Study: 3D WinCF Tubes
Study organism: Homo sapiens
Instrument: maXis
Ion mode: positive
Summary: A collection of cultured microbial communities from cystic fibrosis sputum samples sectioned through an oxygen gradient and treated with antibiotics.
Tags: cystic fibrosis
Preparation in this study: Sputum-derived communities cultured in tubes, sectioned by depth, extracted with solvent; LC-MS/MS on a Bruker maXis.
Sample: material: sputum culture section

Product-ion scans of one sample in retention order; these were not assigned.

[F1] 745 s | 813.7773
184.1059 100
811.7379 28
810.7430 26
147.0048 23
208.0345 22
297.1500 19
279.1390 18
353.2220 15
311.1311 15
294.0269 12
150.1250 12
168.9986 11
227.0079 11
264.3124 11
258.0571 10
540.0220 10
455.0334 10
605.6509 10
813.7853 10
293.1190 9
608.0602 9
261.1213 9

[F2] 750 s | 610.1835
355.0719 100
221.0873 52
239.0927 48
299.0594 45
266.9985 27
285.0126 24
400.9856 24
357.0699 21
149.0472 21
358.0690 20
269.9753 19
147.0657 18
222.0912 18
286.0105 16
300.0612 15
415.0321 15
281.0515 14
283.0586 14
190.0254 13
337.9890 13
355.9868 13
351.1166 12

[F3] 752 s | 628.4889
560.5043 100
561.5068 29
560.6117 16
562.5139 14
467.3752 10
561.6187 8
257.1536 8
283.2671 8
216.9248 8
451.3736 8
576.5079 8
207.1720 8
314.2762 8
190.9727 8
224.8914 7
625.3929 7
564.6566 7
210.0517 7
281.1299 7
558.4900 7
626.5716 7
387.3283 7

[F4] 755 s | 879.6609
448.2339 100
374.1572 92
392.1710 45
749.5118 22
877.6122 21
875.6043 20
375.1663 19
158.9622 18
578.3729 18
229.1583 18
453.2146 17
505.3100 16
285.1692 16
808.5794 16
809.5877 16
186.0212 16
747.5338 15
810.5896 15
772.4758 14
490.0260 14
181.0580 14
265.0732 14

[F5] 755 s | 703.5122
703.5105 100
591.3867 20
592.3867 11
633.5067 11
184.0735 7
271.1675 7
234.1940 7
501.3933 7
701.6280 7
236.0716 7
371.2515 7
436.3229 7
376.3437 7
524.8514 7
560.5004 7
701.5740 6
230.9926 6
429.0745 6
684.6461 6
700.6227 6
216.9186 6
519.3873 6

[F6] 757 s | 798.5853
798.5824 100
184.0723 26
560.5081 22
253.0738 16
795.5792 15
611.9546 12
226.9590 12
230.1716 12
363.2558 12
145.9918 11
509.3746 11
795.5323 10
608.3947 10
195.0084 10
304.1572 10
591.1618 10
794.4921 10
216.9791 10
361.2658 10
511.3505 10
641.8043 10
225.1867 9

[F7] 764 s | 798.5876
798.5861 100
253.0705 12
686.4710 10
120.9652 8
116.0690 7
302.1380 7
256.1312 7
309.1327 7
209.0909 6
184.0704 6
795.6043 6
181.0467 6
423.2309 6
271.9929 6
118.0844 6
181.9264 5
687.4875 5
181.0747 5
383.2026 5
293.0982 5
146.9829 5
221.1154 5

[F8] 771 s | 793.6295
348.1456 100
184.0735 45
181.0458 39
790.5483 36
791.5501 31
663.4622 28
132.1020 28
150.0937 24
258.1491 24
302.1422 23
789.5564 22
305.1494 20
330.1376 20
117.0662 20
534.3389 19
169.0930 19
338.1729 17
349.1390 16
116.0896 16
114.0956 16
382.2009 16
664.4524 16

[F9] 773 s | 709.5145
607.3890 100
663.4531 91
551.3251 85
495.2650 76
552.3306 61
608.3956 61
706.5165 50
664.4590 31
439.2033 22
336.1896 18
608.3284 17
135.0985 15
705.5191 15
607.4756 15
304.1594 14
607.2650 14
665.4511 13
181.0501 13
477.4746 12
609.3948 12
663.5666 12
308.9379 12

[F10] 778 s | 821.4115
685.4346 100
686.4368 40
687.4345 20
157.0941 19
158.1530 18
162.1028 18
163.0943 16
160.1114 13
216.9175 13
145.1020 13
122.0565 13
117.1479 12
161.0788 12
251.2269 12
158.0933 12
235.1653 12
237.1540 11
756.5641 11
163.1233 11
325.0897 11
157.1421 11
153.1041 11

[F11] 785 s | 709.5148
663.4535 100
551.3305 68
607.3914 57
664.4604 42
608.3961 39
496.2680 29
495.2709 24
552.3336 23
665.4698 17
253.0736 12
705.5408 11
319.9503 11
420.3324 11
496.3450 10
609.3924 10
298.0174 10
175.1456 10
176.0808 10
408.8741 10
440.2052 10
554.3636 10
649.0200 10

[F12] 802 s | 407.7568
355.1892 100
337.1741 65
335.1696 64
184.0728 47
320.7816 39
220.8878 32
225.0194 30
333.1439 30
336.1652 30
110.0676 29
237.9904 29
310.8285 27
140.9795 26
193.0080 26
307.8184 26
172.9899 26
245.1363 26
163.0374 25
308.1463 25
215.0448 25
217.7937 25
347.2546 25
